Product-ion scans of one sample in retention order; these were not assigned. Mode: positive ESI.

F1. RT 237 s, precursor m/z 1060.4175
| m/z | rel. int. |
|---|---|
| 397.1185 | 70 |
| 484.1512 | 76 |
| 496.1541 | 66 |
| 513.1779 | 97 |
| 514.1657 | 82 |
| 684.2526 | 73 |
| 727.2744 | 89 |
| 753.2728 | 133 |
| 755.2699 | 175 |
| 771.2844 | 105 |
| 773.2830 | 196 |
| 828.3089 | 119 |
| 846.3198 | 72 |
| 1012.3942 | 135 |
| 1024.3921 | 166 |
| 1042.4062 | 999 |
| 1043.4080 | 340 |
| 1060.4171 | 330 |

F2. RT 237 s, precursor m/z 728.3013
| m/z | rel. int. |
|---|---|
| 129.1024 | 95 |
| 169.0611 | 64 |
| 181.0976 | 79 |
| 194.0927 | 999 |
| 195.0961 | 48 |
| 207.1132 | 131 |
| 222.0878 | 696 |
| 223.0915 | 43 |
| 224.1398 | 622 |
| 225.1436 | 36 |
| 250.1554 | 246 |
| 252.1347 | 53 |
| 256.0930 | 55 |
| 262.1555 | 283 |
| 278.1502 | 58 |
| 290.1504 | 319 |
| 312.2285 | 40 |
| 445.2201 | 235 |

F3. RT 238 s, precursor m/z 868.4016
| m/z | rel. int. |
|---|---|
| 342.0628 | 82 |
| 409.1801 | 87 |
| 418.1196 | 59 |
| 435.1214 | 74 |
| 436.1287 | 250 |
| 469.1881 | 155 |
| 470.1581 | 999 |
| 471.1610 | 105 |
| 518.2335 | 78 |
| 535.2584 | 160 |
| 544.2342 | 182 |
| 545.2437 | 98 |
| 562.2459 | 315 |
| 563.2533 | 153 |
| 580.2566 | 582 |
| 581.2637 | 352 |
| 850.3911 | 101 |
| 868.4001 | 713 |

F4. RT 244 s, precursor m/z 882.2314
| m/z | rel. int. |
|---|---|
| 159.0223 | 14 |
| 171.0224 | 15 |
| 181.0607 | 28 |
| 184.0543 | 226 |
| 210.0700 | 54 |
| 212.0491 | 16 |
| 222.0700 | 156 |
| 238.0650 | 92 |
| 268.0754 | 152 |
| 361.1077 | 26 |
| 374.0920 | 16 |
| 379.1191 | 118 |
| 392.1030 | 999 |
| 393.1060 | 96 |
| 420.0980 | 242 |
| 421.1010 | 31 |
| 474.1853 | 16 |
| 569.1572 | 43 |

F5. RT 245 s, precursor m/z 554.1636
| m/z | rel. int. |
|---|---|
| 102.0374 | 57 |
| 110.0094 | 43 |
| 131.0639 | 81 |
| 149.0746 | 982 |
| 164.0200 | 29 |
| 180.0389 | 380 |
| 181.0467 | 999 |
| 186.0553 | 91 |
| 199.0631 | 38 |
| 200.0709 | 138 |
| 201.0788 | 426 |
| 205.0324 | 29 |
| 215.0165 | 78 |
| 227.1395 | 31 |
| 232.0430 | 332 |
| 261.1273 | 103 |
| 292.0913 | 525 |
| 293.0990 | 116 |

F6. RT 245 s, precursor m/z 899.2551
| m/z | rel. int. |
|---|---|
| 159.0227 | 16 |
| 171.0227 | 17 |
| 184.0542 | 147 |
| 210.0698 | 41 |
| 222.0701 | 150 |
| 238.0645 | 74 |
| 268.0754 | 172 |
| 361.1081 | 20 |
| 379.1189 | 154 |
| 380.1229 | 17 |
| 392.0758 | 15 |
| 392.1030 | 999 |
| 393.1064 | 103 |
| 407.1138 | 20 |
| 420.0979 | 407 |
| 421.1009 | 46 |
| 569.1577 | 51 |
| 587.1667 | 34 |

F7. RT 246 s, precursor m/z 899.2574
| m/z | rel. int. |
|---|---|
| 171.0224 | 14 |
| 181.0607 | 17 |
| 184.0541 | 183 |
| 210.0698 | 37 |
| 222.0699 | 139 |
| 238.0650 | 85 |
| 268.0756 | 205 |
| 313.3802 | 15 |
| 361.1075 | 17 |
| 379.1188 | 170 |
| 392.1029 | 999 |
| 393.1053 | 79 |
| 420.0692 | 16 |
| 420.0979 | 461 |
| 421.0998 | 44 |
| 530.5301 | 14 |
| 569.1566 | 53 |
| 587.1678 | 49 |

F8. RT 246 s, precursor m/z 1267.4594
| m/z | rel. int. |
|---|---|
| 222.0699 | 453 |
| 239.1142 | 689 |
| 241.0974 | 370 |
| 252.1346 | 462 |
| 265.1299 | 481 |
| 267.1091 | 792 |
| 268.0753 | 401 |
| 269.0924 | 903 |
| 280.1295 | 458 |
| 293.1247 | 672 |
| 427.1730 | 999 |
| 436.1622 | 500 |
| 453.1886 | 774 |
| 474.2101 | 306 |
| 481.1837 | 745 |
| 518.2365 | 333 |
| 693.2748 | 444 |
| 719.2907 | 539 |

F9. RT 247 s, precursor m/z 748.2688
| m/z | rel. int. |
|---|---|
| 139.0504 | 53 |
| 168.0770 | 97 |
| 169.0610 | 72 |
| 194.0928 | 999 |
| 195.0961 | 66 |
| 198.0875 | 144 |
| 220.1084 | 179 |
| 222.0877 | 561 |
| 223.0916 | 37 |
| 224.1033 | 221 |
| 226.0828 | 59 |
| 248.1034 | 195 |
| 252.0984 | 162 |
| 256.1088 | 42 |
| 302.1140 | 38 |
| 401.1575 | 212 |
| 402.1608 | 28 |
| 419.1683 | 107 |

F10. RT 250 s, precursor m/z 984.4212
| m/z | rel. int. |
|---|---|
| 339.0757 | 160 |
| 357.0866 | 353 |
| 470.1574 | 384 |
| 495.2271 | 270 |
| 541.1944 | 174 |
| 566.2643 | 203 |
| 622.2772 | 165 |
| 650.2729 | 404 |
| 651.2787 | 158 |
| 654.2071 | 648 |
| 678.2687 | 576 |
| 679.2761 | 999 |
| 697.2837 | 233 |
| 782.3636 | 864 |
| 783.3670 | 197 |
| 853.4000 | 632 |
| 910.4222 | 377 |
| 966.4152 | 416 |

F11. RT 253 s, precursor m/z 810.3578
| m/z | rel. int. |
|---|---|
| 215.0480 | 114 |
| 292.0750 | 39 |
| 322.0854 | 39 |
| 327.1370 | 49 |
| 353.1162 | 46 |
| 477.2166 | 91 |
| 479.2326 | 58 |
| 495.2273 | 431 |
| 496.2309 | 70 |
| 505.2118 | 45 |
| 507.2269 | 46 |
| 512.1685 | 936 |
| 513.1711 | 127 |
| 523.2222 | 999 |
| 524.2248 | 145 |
| 541.2322 | 73 |
| 792.3477 | 154 |
| 810.3583 | 661 |

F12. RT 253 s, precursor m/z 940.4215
| m/z | rel. int. |
|---|---|
| 418.1727 | 69 |
| 424.1649 | 57 |
| 425.1740 | 90 |
| 426.2057 | 53 |
| 436.1282 | 50 |
| 442.2006 | 78 |
| 470.1576 | 170 |
| 553.2689 | 136 |
| 570.1738 | 300 |
| 625.2890 | 81 |
| 634.2662 | 143 |
| 635.2739 | 64 |
| 652.2787 | 93 |
| 653.2857 | 999 |
| 654.2894 | 177 |
| 840.4037 | 125 |
| 922.4033 | 56 |
| 940.4200 | 195 |

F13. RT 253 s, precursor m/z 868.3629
| m/z | rel. int. |
|---|---|
| 255.0430 | 51 |
| 342.0615 | 37 |
| 350.0803 | 36 |
| 436.1288 | 37 |
| 436.1898 | 46 |
| 453.2168 | 61 |
| 470.1578 | 188 |
| 481.2115 | 142 |
| 535.2225 | 33 |
| 552.2247 | 153 |
| 553.2322 | 161 |
| 570.1741 | 267 |
| 580.2198 | 196 |
| 581.2278 | 999 |
| 582.2307 | 145 |
| 768.3474 | 107 |
| 850.3524 | 35 |
| 868.3632 | 121 |

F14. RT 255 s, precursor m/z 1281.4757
| m/z | rel. int. |
|---|---|
| 239.1143 | 459 |
| 241.0975 | 261 |
| 252.1347 | 384 |
| 265.1301 | 335 |
| 267.1093 | 536 |
| 269.0925 | 671 |
| 280.1297 | 327 |
| 286.1192 | 212 |
| 293.1248 | 399 |
| 424.1618 | 203 |
| 441.1889 | 999 |
| 450.1781 | 306 |
| 467.2047 | 673 |
| 493.2203 | 328 |
| 495.1996 | 446 |
| 518.2369 | 307 |
| 707.2907 | 416 |
| 733.3068 | 329 |

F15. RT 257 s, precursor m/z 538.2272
| m/z | rel. int. |
|---|---|
| 133.0861 | 12 |
| 324.1690 | 12 |
| 328.0916 | 12 |
| 352.1636 | 19 |
| 370.1737 | 14 |
| 395.2064 | 17 |
| 399.1280 | 70 |
| 400.1326 | 9 |
| 421.1860 | 11 |
| 439.1961 | 68 |
| 440.1984 | 8 |
| 466.2437 | 8 |
| 467.1910 | 10 |
| 492.2241 | 12 |
| 510.2332 | 663 |
| 511.2362 | 91 |
| 520.2183 | 11 |
| 538.2281 | 999 |

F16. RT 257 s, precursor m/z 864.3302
| m/z | rel. int. |
|---|---|
| 169.0611 | 87 |
| 194.0927 | 937 |
| 207.1131 | 105 |
| 210.0877 | 174 |
| 220.0723 | 57 |
| 222.0877 | 999 |
| 223.0912 | 59 |
| 224.1398 | 570 |
| 238.0827 | 226 |
| 250.1554 | 246 |
| 252.1347 | 64 |
| 262.1555 | 299 |
| 278.1502 | 98 |
| 290.1504 | 407 |
| 330.0830 | 55 |
| 441.1516 | 88 |
| 445.2201 | 311 |
| 461.2146 | 69 |

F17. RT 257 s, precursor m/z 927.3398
| m/z | rel. int. |
|---|---|
| 182.0927 | 124 |
| 208.1085 | 204 |
| 210.0877 | 141 |
| 211.1080 | 325 |
| 222.0700 | 155 |
| 236.1034 | 400 |
| 239.1030 | 249 |
| 268.0754 | 271 |
| 359.1472 | 71 |
| 377.1574 | 999 |
| 378.1603 | 91 |
| 405.1523 | 99 |
| 420.1885 | 843 |
| 421.1924 | 71 |
| 448.1834 | 533 |
| 449.1862 | 66 |
| 597.2433 | 79 |
| 615.2534 | 110 |

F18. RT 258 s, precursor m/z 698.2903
| m/z | rel. int. |
|---|---|
| 154.0613 | 54 |
| 168.0770 | 82 |
| 169.0612 | 86 |
| 194.0927 | 999 |
| 195.0963 | 43 |
| 210.1240 | 760 |
| 222.0877 | 523 |
| 236.1397 | 526 |
| 237.1435 | 41 |
| 238.1192 | 72 |
| 240.0982 | 329 |
| 262.1554 | 505 |
| 264.1346 | 98 |
| 290.1504 | 421 |
| 386.1830 | 95 |
| 413.1940 | 46 |
| 431.2044 | 411 |
| 432.1844 | 87 |

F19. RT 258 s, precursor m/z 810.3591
| m/z | rel. int. |
|---|---|
| 126.0916 | 53 |
| 215.0479 | 141 |
| 292.0751 | 52 |
| 294.0895 | 63 |
| 477.2157 | 72 |
| 479.2318 | 81 |
| 495.2272 | 467 |
| 496.2327 | 90 |
| 507.2261 | 54 |
| 512.1685 | 948 |
| 513.1703 | 114 |
| 523.2224 | 999 |
| 524.2250 | 171 |
| 541.2360 | 71 |
| 775.6783 | 52 |
| 792.3453 | 131 |
| 793.3490 | 50 |
| 810.3582 | 660 |

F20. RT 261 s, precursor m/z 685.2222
| m/z | rel. int. |
|---|---|
| 129.1024 | 17 |
| 155.0456 | 29 |
| 165.0663 | 20 |
| 170.0449 | 41 |
| 180.0771 | 591 |
| 181.0804 | 30 |
| 194.0924 | 29 |
| 207.0769 | 136 |
| 208.0720 | 174 |
| 225.0874 | 999 |
| 226.0820 | 158 |
| 226.0913 | 33 |
| 235.0715 | 35 |
| 253.0824 | 389 |
| 254.0857 | 23 |
| 370.1153 | 92 |
| 414.1415 | 26 |
| 432.1524 | 36 |

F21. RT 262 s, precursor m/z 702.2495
| m/z | rel. int. |
|---|---|
| 155.0455 | 35 |
| 170.0452 | 21 |
| 180.0771 | 676 |
| 181.0805 | 23 |
| 207.0768 | 108 |
| 208.0721 | 295 |
| 225.0874 | 999 |
| 226.0821 | 184 |
| 226.0914 | 43 |
| 234.0875 | 21 |
| 235.0711 | 41 |
| 253.0824 | 600 |
| 254.0858 | 35 |
| 370.1156 | 117 |
| 414.1415 | 68 |
| 415.1380 | 27 |
| 432.1520 | 117 |
| 433.1542 | 23 |

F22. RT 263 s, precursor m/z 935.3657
| m/z | rel. int. |
|---|---|
| 169.0611 | 78 |
| 181.0974 | 41 |
| 194.0927 | 938 |
| 207.1131 | 81 |
| 210.0877 | 264 |
| 220.0719 | 60 |
| 222.0877 | 999 |
| 224.1397 | 470 |
| 226.0826 | 113 |
| 238.0826 | 254 |
| 250.1554 | 213 |
| 252.1346 | 56 |
| 262.1554 | 268 |
| 278.1502 | 80 |
| 290.1503 | 311 |
| 441.1526 | 76 |
| 445.2200 | 259 |
| 461.2151 | 66 |

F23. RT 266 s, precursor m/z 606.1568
| m/z | rel. int. |
|---|---|
| 129.1024 | 20 |
| 133.0374 | 30 |
| 194.0926 | 20 |
| 203.0430 | 38 |
| 216.0745 | 62 |
| 338.0864 | 24 |
| 354.1179 | 203 |
| 355.1205 | 15 |
| 398.1080 | 118 |
| 399.1135 | 15 |
| 424.1236 | 999 |
| 425.1270 | 120 |
| 452.1173 | 49 |
| 493.1460 | 15 |
| 534.1719 | 22 |
| 562.1668 | 437 |
| 563.1698 | 76 |
| 606.1566 | 516 |

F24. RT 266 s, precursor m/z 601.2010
| m/z | rel. int. |
|---|---|
| 128.0345 | 11 |
| 169.0610 | 75 |
| 181.0610 | 214 |
| 194.0927 | 999 |
| 195.0963 | 50 |
| 209.0560 | 90 |
| 222.0877 | 135 |
| 384.1311 | 32 |
| 402.1415 | 297 |
| 403.1448 | 50 |

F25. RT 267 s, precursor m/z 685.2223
| m/z | rel. int. |
|---|---|
| 151.0504 | 20 |
| 170.0451 | 88 |
| 180.0770 | 108 |
| 192.0770 | 75 |
| 195.0768 | 827 |
| 196.0803 | 45 |
| 208.0719 | 29 |
| 210.0877 | 999 |
| 211.0913 | 54 |
| 220.0720 | 34 |
| 223.0717 | 177 |
| 225.0876 | 40 |
| 226.0826 | 182 |
| 238.0826 | 166 |
| 264.0981 | 16 |
| 401.1211 | 109 |
| 402.1250 | 19 |
| 414.1422 | 25 |

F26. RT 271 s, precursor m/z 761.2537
| m/z | rel. int. |
|---|---|
| 181.0610 | 120 |
| 183.0767 | 126 |
| 208.1084 | 999 |
| 209.0560 | 31 |
| 209.1120 | 47 |
| 236.1033 | 78 |
| 373.1149 | 25 |
| 398.1467 | 21 |
| 416.1572 | 399 |
| 417.1605 | 34 |

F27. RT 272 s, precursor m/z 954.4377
| m/z | rel. int. |
|---|---|
| 395.1996 | 64 |
| 438.1811 | 90 |
| 439.1898 | 146 |
| 456.2159 | 113 |
| 470.1575 | 136 |
| 567.2845 | 145 |
| 570.1739 | 392 |
| 571.1767 | 61 |
| 621.2952 | 49 |
| 639.3061 | 46 |
| 648.2833 | 143 |
| 649.2881 | 46 |
| 666.2935 | 92 |
| 667.3013 | 999 |
| 668.3045 | 196 |
| 854.4219 | 165 |
| 936.4258 | 64 |
| 954.4341 | 240 |

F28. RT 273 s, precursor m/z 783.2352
| m/z | rel. int. |
|---|---|
| 233.9414 | 12 |
| 367.0030 | 13 |
| 412.1241 | 27 |
| 438.1392 | 413 |
| 439.1433 | 41 |
| 441.7737 | 14 |
| 456.1386 | 15 |
| 466.1340 | 46 |
| 564.1074 | 13 |
| 575.1856 | 29 |
| 576.1819 | 207 |
| 577.1861 | 33 |
| 620.1204 | 28 |
| 620.1722 | 999 |
| 620.2239 | 28 |
| 621.1755 | 126 |
| 750.0537 | 14 |
| 783.2355 | 789 |

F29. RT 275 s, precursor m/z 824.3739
| m/z | rel. int. |
|---|---|
| 197.0377 | 43 |
| 215.0484 | 94 |
| 341.1533 | 52 |
| 349.1218 | 47 |
| 491.2313 | 86 |
| 493.2480 | 69 |
| 509.2429 | 408 |
| 510.2458 | 87 |
| 512.1683 | 990 |
| 513.1719 | 139 |
| 519.2279 | 70 |
| 521.2435 | 44 |
| 537.2377 | 999 |
| 538.2404 | 169 |
| 555.2469 | 95 |
| 607.2063 | 46 |
| 806.3629 | 169 |
| 824.3740 | 841 |

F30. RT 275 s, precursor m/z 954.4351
| m/z | rel. int. |
|---|---|
| 342.0619 | 49 |
| 395.1997 | 54 |
| 438.1809 | 56 |
| 439.1887 | 116 |
| 455.2074 | 50 |
| 456.2164 | 118 |
| 470.1577 | 177 |
| 567.2854 | 121 |
| 570.1745 | 321 |
| 571.1749 | 50 |
| 640.3066 | 56 |
| 648.2830 | 101 |
| 649.2880 | 97 |
| 666.2930 | 76 |
| 667.3014 | 999 |
| 668.3058 | 201 |
| 854.4198 | 100 |
| 954.4355 | 205 |

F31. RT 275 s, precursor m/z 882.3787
| m/z | rel. int. |
|---|---|
| 255.0431 | 54 |
| 436.1284 | 36 |
| 450.2057 | 46 |
| 467.2321 | 57 |
| 470.1580 | 181 |
| 495.2275 | 126 |
| 534.1531 | 45 |
| 549.2380 | 46 |
| 566.2408 | 169 |
| 567.2480 | 161 |
| 570.1743 | 276 |
| 571.1769 | 54 |
| 577.2326 | 37 |
| 594.2356 | 208 |
| 595.2435 | 999 |
| 596.2467 | 184 |
| 782.3629 | 126 |
| 882.3793 | 137 |

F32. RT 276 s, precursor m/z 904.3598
| m/z | rel. int. |
|---|---|
| 184.0978 | 25 |
| 221.1798 | 13 |
| 281.8297 | 13 |
| 291.2044 | 26 |
| 295.0363 | 19 |
| 386.0784 | 13 |
| 440.2902 | 13 |
| 498.1725 | 13 |
| 589.2328 | 39 |
| 617.2289 | 25 |
| 619.2425 | 19 |
| 634.2277 | 47 |
| 687.1937 | 17 |
| 804.3457 | 121 |
| 805.3491 | 16 |
| 858.3585 | 32 |
| 886.3533 | 47 |
| 904.3608 | 999 |

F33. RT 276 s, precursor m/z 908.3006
| m/z | rel. int. |
|---|---|
| 165.0661 | 14 |
| 182.0927 | 241 |
| 208.1083 | 94 |
| 209.0923 | 139 |
| 210.0872 | 25 |
| 222.0700 | 149 |
| 236.1033 | 139 |
| 237.0874 | 57 |
| 268.0754 | 137 |
| 359.1470 | 25 |
| 377.1575 | 170 |
| 378.1597 | 16 |
| 400.1631 | 15 |
| 418.1729 | 999 |
| 419.1761 | 89 |
| 446.1678 | 186 |
| 447.1705 | 23 |
| 595.2267 | 19 |

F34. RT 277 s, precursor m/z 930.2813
| m/z | rel. int. |
|---|---|
| 300.1555 | 10 |
| 418.1722 | 10 |
| 419.1763 | 13 |
| 440.1541 | 14 |
| 485.1219 | 13 |
| 635.2194 | 443 |
| 636.2227 | 66 |
| 663.2152 | 52 |
| 664.2173 | 11 |
| 694.2042 | 9 |
| 789.2401 | 54 |
| 790.2400 | 9 |
| 833.2299 | 162 |
| 834.2311 | 28 |
| 886.2918 | 70 |
| 887.2955 | 14 |
| 912.2736 | 10 |
| 930.2823 | 999 |

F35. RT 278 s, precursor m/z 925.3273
| m/z | rel. int. |
|---|---|
| 182.0927 | 164 |
| 208.1083 | 64 |
| 209.0921 | 88 |
| 210.0874 | 24 |
| 222.0699 | 127 |
| 236.1033 | 123 |
| 237.0873 | 48 |
| 268.0754 | 188 |
| 359.1467 | 22 |
| 377.1573 | 253 |
| 378.1602 | 18 |
| 405.1521 | 23 |
| 418.1727 | 999 |
| 419.1758 | 88 |
| 446.1677 | 361 |
| 447.1708 | 35 |
| 595.2268 | 28 |
| 613.2372 | 37 |

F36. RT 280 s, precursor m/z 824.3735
| m/z | rel. int. |
|---|---|
| 215.0480 | 114 |
| 341.1526 | 43 |
| 349.1213 | 43 |
| 367.1320 | 46 |
| 491.2322 | 89 |
| 493.2478 | 70 |
| 509.2428 | 437 |
| 510.2462 | 69 |
| 512.1684 | 899 |
| 513.1711 | 125 |
| 519.2270 | 51 |
| 521.2429 | 50 |
| 537.2377 | 999 |
| 538.2402 | 171 |
| 555.2483 | 74 |
| 806.3632 | 155 |
| 807.3657 | 48 |
| 824.3737 | 670 |

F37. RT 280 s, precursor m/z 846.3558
| m/z | rel. int. |
|---|---|
| 166.0866 | 55 |
| 183.1131 | 40 |
| 184.0971 | 999 |
| 185.1003 | 36 |
| 194.0928 | 42 |
| 201.1235 | 112 |
| 222.0875 | 37 |
| 271.1407 | 42 |
| 289.1508 | 70 |
| 291.2045 | 44 |
| 313.2127 | 134 |
| 330.2383 | 39 |
| 342.1662 | 56 |
| 461.3101 | 44 |
| 517.2627 | 142 |
| 523.3138 | 42 |
| 541.3243 | 185 |
| 846.3553 | 696 |

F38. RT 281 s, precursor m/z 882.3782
| m/z | rel. int. |
|---|---|
| 255.0428 | 63 |
| 350.0800 | 40 |
| 436.1279 | 38 |
| 450.2050 | 45 |
| 467.2321 | 59 |
| 470.1577 | 199 |
| 495.2271 | 146 |
| 549.2376 | 44 |
| 566.2407 | 162 |
| 567.2477 | 178 |
| 570.1741 | 297 |
| 571.1768 | 40 |
| 594.2354 | 191 |
| 595.2433 | 999 |
| 596.2460 | 156 |
| 782.3629 | 117 |
| 864.3692 | 37 |
| 882.3789 | 133 |

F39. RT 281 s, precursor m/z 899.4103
| m/z | rel. int. |
|---|---|
| 154.0501 | 82 |
| 180.0658 | 69 |
| 237.1238 | 89 |
| 300.1559 | 244 |
| 326.1715 | 176 |
| 417.1767 | 70 |
| 435.1876 | 120 |
| 470.1575 | 135 |
| 495.2273 | 68 |
| 566.2411 | 129 |
| 567.2480 | 101 |
| 570.1745 | 300 |
| 594.2361 | 228 |
| 595.2433 | 999 |
| 596.2473 | 145 |
| 782.3632 | 165 |
| 882.3796 | 293 |
| 883.3786 | 67 |

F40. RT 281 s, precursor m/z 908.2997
| m/z | rel. int. |
|---|---|
| 165.0660 | 16 |
| 182.0926 | 256 |
| 208.1083 | 95 |
| 209.0922 | 144 |
| 210.0874 | 23 |
| 222.0699 | 162 |
| 236.1032 | 159 |
| 237.0872 | 73 |
| 268.0753 | 160 |
| 359.1467 | 28 |
| 377.1572 | 192 |
| 400.1619 | 20 |
| 405.1521 | 15 |
| 418.1726 | 999 |
| 419.1757 | 95 |
| 446.1675 | 207 |
| 447.1705 | 20 |
| 595.2268 | 21 |

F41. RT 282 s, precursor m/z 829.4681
| m/z | rel. int. |
|---|---|
| 129.1024 | 27 |
| 131.0816 | 36 |
| 166.0866 | 50 |
| 183.1132 | 32 |
| 184.0971 | 999 |
| 185.1005 | 54 |
| 201.1237 | 87 |
| 211.1083 | 27 |
| 229.1190 | 44 |
| 247.1295 | 19 |
| 271.1404 | 50 |
| 289.1508 | 53 |
| 313.2124 | 119 |
| 342.1667 | 41 |
| 517.2626 | 108 |
| 518.2654 | 19 |
| 523.3134 | 21 |
| 541.3235 | 61 |

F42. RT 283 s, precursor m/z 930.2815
| m/z | rel. int. |
|---|---|
| 300.1554 | 9 |
| 418.1729 | 12 |
| 419.1760 | 19 |
| 440.1556 | 11 |
| 485.1228 | 14 |
| 610.1904 | 10 |
| 619.2275 | 9 |
| 635.2192 | 485 |
| 636.2220 | 65 |
| 663.2141 | 74 |
| 664.2181 | 13 |
| 789.2397 | 63 |
| 833.2289 | 147 |
| 834.2322 | 34 |
| 886.2934 | 71 |
| 887.2941 | 19 |
| 912.2687 | 14 |
| 930.2821 | 999 |

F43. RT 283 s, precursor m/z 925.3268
| m/z | rel. int. |
|---|---|
| 182.0926 | 161 |
| 208.1083 | 58 |
| 209.0921 | 91 |
| 210.0874 | 16 |
| 222.0699 | 129 |
| 236.1032 | 130 |
| 237.0872 | 46 |
| 268.0753 | 191 |
| 359.1468 | 19 |
| 377.1573 | 240 |
| 378.1605 | 21 |
| 405.1523 | 22 |
| 418.1726 | 999 |
| 419.1757 | 94 |
| 446.1675 | 368 |
| 447.1708 | 40 |
| 595.2267 | 29 |
| 613.2373 | 39 |

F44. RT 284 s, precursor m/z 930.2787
| m/z | rel. int. |
|---|---|
| 114.8518 | 14 |
| 300.1559 | 25 |
| 347.7778 | 13 |
| 361.1725 | 29 |
| 435.1872 | 15 |
| 440.1536 | 14 |
| 635.2195 | 470 |
| 636.2257 | 61 |
| 663.2158 | 44 |
| 666.7117 | 14 |
| 789.2391 | 59 |
| 829.1031 | 13 |
| 833.2303 | 157 |
| 834.2327 | 39 |
| 886.2932 | 78 |
| 887.2981 | 25 |
| 912.2689 | 13 |
| 930.2823 | 999 |

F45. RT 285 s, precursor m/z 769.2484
| m/z | rel. int. |
|---|---|
| 113.0599 | 50 |
| 183.0804 | 66 |
| 195.0807 | 128 |
| 211.0757 | 446 |
| 363.1229 | 63 |
| 373.1073 | 82 |
| 391.1183 | 268 |
| 401.1027 | 255 |
| 419.1132 | 999 |
| 420.1165 | 117 |
| 437.1240 | 453 |
| 438.1259 | 58 |
| 479.1709 | 168 |
| 489.1552 | 394 |
| 490.1586 | 48 |
| 507.1656 | 346 |
| 508.1697 | 43 |
| 525.1754 | 42 |

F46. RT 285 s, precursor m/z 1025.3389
| m/z | rel. int. |
|---|---|
| 180.0771 | 377 |
| 181.0611 | 206 |
| 182.0928 | 446 |
| 183.0768 | 150 |
| 206.0928 | 595 |
| 208.0720 | 80 |
| 208.1084 | 812 |
| 209.0560 | 136 |
| 234.0877 | 883 |
| 236.1034 | 364 |
| 272.1036 | 66 |
| 354.1450 | 46 |
| 388.1258 | 395 |
| 398.1465 | 102 |
| 415.1732 | 999 |
| 416.1213 | 54 |
| 416.1763 | 79 |
| 443.1668 | 51 |

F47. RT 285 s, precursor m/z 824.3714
| m/z | rel. int. |
|---|---|
| 211.1080 | 481 |
| 212.1113 | 145 |
| 213.0314 | 50 |
| 215.0478 | 94 |
| 239.1029 | 73 |
| 367.1305 | 46 |
| 408.1949 | 61 |
| 491.2336 | 91 |
| 493.2433 | 55 |
| 496.1427 | 46 |
| 509.2428 | 369 |
| 512.1681 | 874 |
| 513.1699 | 72 |
| 537.2381 | 999 |
| 538.2414 | 219 |
| 555.2485 | 97 |
| 806.3618 | 98 |
| 824.3734 | 679 |

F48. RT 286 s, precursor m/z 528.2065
| m/z | rel. int. |
|---|---|
| 113.0597 | 14 |
| 123.0805 | 15 |
| 177.0276 | 13 |
| 181.0611 | 170 |
| 182.0643 | 22 |
| 209.0559 | 18 |
| 209.0785 | 11 |
| 233.0903 | 41 |
| 256.1084 | 201 |
| 257.1122 | 64 |
| 290.1115 | 18 |
| 302.1139 | 77 |
| 303.1174 | 19 |
| 331.0822 | 19 |
| 371.1335 | 34 |
| 415.1232 | 999 |
| 416.1265 | 90 |
| 528.2073 | 679 |

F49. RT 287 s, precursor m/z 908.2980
| m/z | rel. int. |
|---|---|
| 165.0661 | 23 |
| 171.0227 | 21 |
| 182.0927 | 240 |
| 208.1085 | 121 |
| 209.0921 | 128 |
| 210.0876 | 19 |
| 222.0700 | 145 |
| 236.1035 | 140 |
| 237.0875 | 72 |
| 268.0755 | 132 |
| 359.1472 | 21 |
| 377.1572 | 165 |
| 400.1621 | 30 |
| 418.1728 | 999 |
| 419.1766 | 116 |
| 446.1677 | 206 |
| 447.1696 | 19 |
| 595.2241 | 23 |

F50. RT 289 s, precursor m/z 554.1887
| m/z | rel. int. |
|---|---|
| 184.0607 | 164 |
| 209.0924 | 999 |
| 210.0959 | 57 |
| 237.0874 | 45 |
| 272.1034 | 346 |
| 273.1068 | 25 |
| 318.1089 | 48 |

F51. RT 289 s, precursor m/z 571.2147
| m/z | rel. int. |
|---|---|
| 184.0608 | 94 |
| 209.0924 | 999 |
| 210.0960 | 61 |
| 237.0874 | 108 |
| 272.1034 | 290 |
| 273.1068 | 27 |
| 318.1090 | 104 |

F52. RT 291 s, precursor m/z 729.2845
| m/z | rel. int. |
|---|---|
| 112.0759 | 14 |
| 155.0455 | 10 |
| 181.0611 | 107 |
| 208.1084 | 999 |
| 209.0558 | 36 |
| 209.1120 | 55 |
| 222.1238 | 15 |
| 236.1034 | 77 |
| 240.1349 | 40 |
| 268.1299 | 25 |
| 276.1716 | 18 |
| 286.1404 | 60 |
| 304.1662 | 13 |
| 398.1469 | 22 |
| 416.1572 | 140 |
| 417.1602 | 15 |
| 457.2207 | 26 |
| 503.2264 | 12 |

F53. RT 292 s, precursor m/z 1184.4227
| m/z | rel. int. |
|---|---|
| 180.0770 | 121 |
| 194.0927 | 659 |
| 208.0720 | 120 |
| 210.0876 | 253 |
| 222.0703 | 467 |
| 222.0875 | 763 |
| 224.1396 | 283 |
| 236.1033 | 158 |
| 238.0827 | 263 |
| 250.1553 | 184 |
| 262.1554 | 200 |
| 264.0983 | 443 |
| 268.0754 | 999 |
| 290.1503 | 254 |
| 417.1524 | 421 |
| 431.2042 | 156 |
| 441.1522 | 116 |
| 445.2200 | 242 |

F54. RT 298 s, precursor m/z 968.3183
| m/z | rel. int. |
|---|---|
| 180.0771 | 538 |
| 181.0611 | 297 |
| 182.0928 | 577 |
| 183.0767 | 168 |
| 206.0928 | 720 |
| 208.0721 | 85 |
| 208.1084 | 916 |
| 209.0560 | 229 |
| 234.0878 | 999 |
| 235.0913 | 58 |
| 236.1034 | 340 |
| 388.1259 | 449 |
| 397.1624 | 55 |
| 398.1464 | 105 |
| 414.1418 | 40 |
| 415.1731 | 829 |
| 416.1218 | 44 |
| 416.1763 | 88 |

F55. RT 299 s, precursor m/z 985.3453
| m/z | rel. int. |
|---|---|
| 180.0770 | 303 |
| 181.0610 | 146 |
| 182.0927 | 373 |
| 183.0768 | 116 |
| 206.0928 | 415 |
| 208.0718 | 58 |
| 208.1084 | 585 |
| 209.0560 | 112 |
| 234.0878 | 740 |
| 236.1034 | 350 |
| 388.1258 | 385 |
| 397.1629 | 45 |
| 398.1460 | 95 |
| 414.1416 | 40 |
| 415.1731 | 999 |
| 416.1210 | 48 |
| 416.1763 | 108 |
| 443.1681 | 52 |

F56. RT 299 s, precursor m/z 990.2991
| m/z | rel. int. |
|---|---|
| 110.0291 | 29 |
| 110.0333 | 46 |
| 110.1442 | 15 |
| 410.1082 | 36 |
| 412.1232 | 23 |
| 437.1554 | 26 |
| 575.1932 | 39 |
| 619.1871 | 32 |
| 645.2040 | 352 |
| 646.2077 | 61 |
| 673.2010 | 21 |
| 782.2505 | 45 |
| 783.2476 | 243 |
| 784.2499 | 60 |
| 827.2369 | 731 |
| 828.2402 | 167 |
| 946.3072 | 18 |
| 990.3000 | 999 |

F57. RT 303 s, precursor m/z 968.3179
| m/z | rel. int. |
|---|---|
| 180.0770 | 530 |
| 181.0610 | 288 |
| 182.0927 | 608 |
| 183.0766 | 221 |
| 206.0927 | 707 |
| 208.0719 | 77 |
| 208.1084 | 965 |
| 209.0560 | 218 |
| 209.1119 | 43 |
| 234.0877 | 999 |
| 235.0917 | 56 |
| 236.1033 | 367 |
| 388.1256 | 398 |
| 397.1624 | 57 |
| 398.1470 | 143 |
| 415.1732 | 988 |
| 415.2014 | 47 |
| 416.1767 | 79 |

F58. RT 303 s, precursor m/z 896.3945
| m/z | rel. int. |
|---|---|
| 255.0429 | 66 |
| 350.0800 | 45 |
| 398.1744 | 41 |
| 464.2213 | 43 |
| 470.1578 | 183 |
| 481.2481 | 56 |
| 509.2427 | 134 |
| 534.1528 | 41 |
| 563.2539 | 43 |
| 570.1741 | 301 |
| 571.1766 | 50 |
| 580.2562 | 174 |
| 581.2637 | 184 |
| 608.2510 | 199 |
| 609.2591 | 999 |
| 610.2621 | 164 |
| 796.3785 | 126 |
| 896.3948 | 126 |

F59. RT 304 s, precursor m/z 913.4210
| m/z | rel. int. |
|---|---|
| 255.0431 | 34 |
| 350.0806 | 28 |
| 470.1581 | 153 |
| 509.2430 | 84 |
| 563.2545 | 29 |
| 570.1743 | 332 |
| 571.1770 | 37 |
| 580.2563 | 131 |
| 581.2634 | 118 |
| 608.2510 | 232 |
| 609.2591 | 999 |
| 610.2623 | 183 |
| 778.3685 | 34 |
| 796.3785 | 139 |
| 797.3804 | 31 |
| 878.3855 | 58 |
| 896.3952 | 256 |
| 897.3979 | 74 |

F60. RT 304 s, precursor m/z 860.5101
| m/z | rel. int. |
|---|---|
| 131.0818 | 34 |
| 166.0865 | 51 |
| 183.1131 | 30 |
| 184.0971 | 999 |
| 185.1006 | 60 |
| 201.1237 | 114 |
| 211.1082 | 23 |
| 229.1184 | 37 |
| 271.1404 | 35 |
| 289.1511 | 69 |
| 327.2284 | 127 |
| 342.1662 | 45 |
| 344.2551 | 40 |
| 517.2620 | 130 |
| 518.2669 | 28 |
| 537.3292 | 38 |
| 555.3400 | 136 |
| 556.3441 | 25 |

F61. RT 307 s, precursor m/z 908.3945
| m/z | rel. int. |
|---|---|
| 255.0430 | 66 |
| 350.0802 | 43 |
| 393.1477 | 146 |
| 394.1792 | 41 |
| 410.1744 | 158 |
| 470.1579 | 225 |
| 521.2426 | 145 |
| 570.1741 | 289 |
| 571.1763 | 48 |
| 575.2544 | 46 |
| 592.2567 | 176 |
| 593.2635 | 196 |
| 594.2673 | 41 |
| 620.2513 | 181 |
| 621.2592 | 999 |
| 622.2623 | 175 |
| 808.3783 | 109 |
| 908.3944 | 119 |

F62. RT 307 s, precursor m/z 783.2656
| m/z | rel. int. |
|---|---|
| 113.0599 | 66 |
| 183.0810 | 50 |
| 195.0807 | 107 |
| 211.0757 | 404 |
| 357.1125 | 53 |
| 373.1082 | 70 |
| 391.1183 | 234 |
| 401.1027 | 212 |
| 419.1133 | 999 |
| 420.1170 | 130 |
| 437.1240 | 426 |
| 438.1281 | 49 |
| 493.1869 | 179 |
| 503.1710 | 440 |
| 504.1739 | 66 |
| 521.1815 | 476 |
| 522.1850 | 103 |
| 539.1926 | 66 |

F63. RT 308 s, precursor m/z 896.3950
| m/z | rel. int. |
|---|---|
| 255.0429 | 48 |
| 342.0616 | 38 |
| 350.0802 | 45 |
| 464.2214 | 44 |
| 470.1578 | 189 |
| 481.2487 | 35 |
| 509.2430 | 134 |
| 563.2540 | 39 |
| 570.1743 | 293 |
| 571.1769 | 50 |
| 580.2568 | 151 |
| 581.2637 | 169 |
| 608.2512 | 165 |
| 609.2592 | 999 |
| 610.2620 | 139 |
| 796.3790 | 97 |
| 878.3862 | 42 |
| 896.3956 | 125 |

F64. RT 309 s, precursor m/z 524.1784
| m/z | rel. int. |
|---|---|
| 128.0343 | 14 |
| 170.0450 | 141 |
| 195.0767 | 999 |
| 196.0801 | 58 |
| 223.0717 | 58 |
| 256.1084 | 369 |
| 257.1120 | 36 |
| 302.1138 | 60 |

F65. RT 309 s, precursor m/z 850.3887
| m/z | rel. int. |
|---|---|
| 215.0481 | 69 |
| 349.1574 | 51 |
| 365.1525 | 105 |
| 393.1477 | 108 |
| 512.1686 | 999 |
| 513.1713 | 122 |
| 517.2495 | 48 |
| 519.2614 | 59 |
| 535.2588 | 406 |
| 536.2630 | 61 |
| 538.1445 | 58 |
| 545.2429 | 66 |
| 563.2536 | 915 |
| 564.2565 | 140 |
| 581.2654 | 65 |
| 832.3805 | 142 |
| 833.3784 | 54 |
| 850.3894 | 665 |

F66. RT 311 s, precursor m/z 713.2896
| m/z | rel. int. |
|---|---|
| 114.0189 | 11 |
| 158.0452 | 12 |
| 165.0662 | 25 |
| 183.0767 | 558 |
| 184.0802 | 25 |
| 208.1084 | 999 |
| 209.1121 | 49 |
| 211.0716 | 357 |
| 212.0753 | 16 |
| 222.1241 | 60 |
| 236.1034 | 101 |
| 268.1296 | 59 |
| 276.1712 | 11 |
| 400.1623 | 41 |
| 418.1727 | 77 |
| 419.1763 | 11 |
| 485.2155 | 10 |

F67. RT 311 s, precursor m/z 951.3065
| m/z | rel. int. |
|---|---|
| 171.0228 | 40 |
| 180.0771 | 108 |
| 195.0768 | 351 |
| 208.0720 | 99 |
| 210.0877 | 284 |
| 222.0700 | 469 |
| 223.0719 | 240 |
| 236.1033 | 293 |
| 238.0827 | 194 |
| 264.0983 | 591 |
| 268.0755 | 999 |
| 269.0791 | 47 |
| 355.1154 | 73 |
| 399.1416 | 72 |
| 417.1524 | 501 |
| 418.1562 | 48 |
| 445.1462 | 43 |
| 460.1492 | 41 |

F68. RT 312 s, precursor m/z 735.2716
| m/z | rel. int. |
|---|---|
| 183.0768 | 36 |
| 194.0928 | 126 |
| 195.0962 | 31 |
| 211.0715 | 16 |
| 222.0876 | 28 |
| 223.0910 | 17 |
| 412.1237 | 22 |
| 440.1550 | 432 |
| 441.1586 | 38 |
| 468.1506 | 27 |
| 525.2079 | 42 |
| 578.1573 | 18 |
| 578.1979 | 153 |
| 579.2006 | 19 |
| 621.2020 | 17 |
| 622.1882 | 999 |
| 623.1907 | 163 |
| 735.2723 | 980 |

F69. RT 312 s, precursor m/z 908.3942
| m/z | rel. int. |
|---|---|
| 255.0430 | 77 |
| 393.1471 | 116 |
| 410.1739 | 150 |
| 418.1718 | 47 |
| 436.1281 | 48 |
| 470.1581 | 248 |
| 521.2434 | 126 |
| 534.1527 | 52 |
| 570.1745 | 303 |
| 577.2698 | 50 |
| 592.2560 | 149 |
| 593.2625 | 204 |
| 594.2679 | 48 |
| 620.2516 | 180 |
| 621.2590 | 999 |
| 622.2616 | 215 |
| 808.3779 | 76 |
| 908.3936 | 108 |

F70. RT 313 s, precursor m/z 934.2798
| m/z | rel. int. |
|---|---|
| 171.0225 | 65 |
| 180.0771 | 125 |
| 195.0767 | 479 |
| 208.0721 | 77 |
| 210.0877 | 470 |
| 218.0933 | 43 |
| 222.0700 | 708 |
| 223.0719 | 243 |
| 236.1034 | 472 |
| 238.0826 | 182 |
| 264.0983 | 734 |
| 265.1017 | 36 |
| 268.0754 | 999 |
| 269.0786 | 48 |
| 355.1156 | 89 |
| 383.1108 | 52 |
| 399.1425 | 47 |
| 417.1523 | 326 |

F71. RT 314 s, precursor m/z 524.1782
| m/z | rel. int. |
|---|---|
| 115.0756 | 10 |
| 123.0806 | 10 |
| 128.0345 | 19 |
| 170.0451 | 163 |
| 177.0872 | 25 |
| 195.0768 | 999 |
| 196.0803 | 53 |
| 223.0718 | 56 |
| 256.1085 | 367 |
| 257.1121 | 30 |
| 302.1141 | 51 |
| 345.2397 | 11 |

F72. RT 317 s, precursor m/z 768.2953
| m/z | rel. int. |
|---|---|
| 155.0453 | 16 |
| 181.0610 | 134 |
| 208.1084 | 999 |
| 209.0560 | 50 |
| 209.1120 | 41 |
| 222.1241 | 210 |
| 236.1033 | 75 |
| 250.1190 | 119 |
| 276.1710 | 88 |
| 277.1747 | 10 |
| 304.1660 | 80 |
| 325.1516 | 18 |
| 398.1466 | 27 |
| 416.1570 | 175 |
| 416.1829 | 11 |
| 417.1601 | 29 |
| 439.2082 | 14 |
| 457.2202 | 29 |

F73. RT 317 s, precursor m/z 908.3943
| m/z | rel. int. |
|---|---|
| 255.0427 | 66 |
| 350.0802 | 49 |
| 393.1476 | 111 |
| 410.1749 | 90 |
| 436.1282 | 55 |
| 470.1581 | 223 |
| 493.2480 | 50 |
| 521.2426 | 157 |
| 570.1738 | 302 |
| 575.2537 | 38 |
| 592.2574 | 181 |
| 593.2637 | 208 |
| 620.2509 | 186 |
| 621.2589 | 999 |
| 622.2618 | 160 |
| 790.3691 | 37 |
| 808.3776 | 121 |
| 908.3958 | 120 |

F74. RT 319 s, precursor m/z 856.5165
| m/z | rel. int. |
|---|---|
| 113.0711 | 69 |
| 115.0868 | 47 |
| 184.0972 | 999 |
| 185.1001 | 42 |
| 201.1237 | 114 |
| 271.1407 | 155 |
| 288.1671 | 132 |
| 297.2543 | 102 |
| 323.2339 | 54 |
| 340.2601 | 344 |
| 357.2868 | 52 |
| 413.1075 | 77 |
| 517.2625 | 208 |
| 525.3654 | 368 |
| 526.1917 | 177 |
| 526.3691 | 41 |
| 551.3459 | 52 |
| 568.3718 | 108 |

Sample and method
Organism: Streptomyces sp.
Acquired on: Q Exactive
Study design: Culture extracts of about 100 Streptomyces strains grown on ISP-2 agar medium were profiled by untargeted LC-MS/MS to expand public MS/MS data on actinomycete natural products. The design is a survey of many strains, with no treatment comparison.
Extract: methanol
Material: culture extract
Time: 14 days
Method: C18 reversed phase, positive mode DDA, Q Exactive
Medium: ISP-2 agar
Project: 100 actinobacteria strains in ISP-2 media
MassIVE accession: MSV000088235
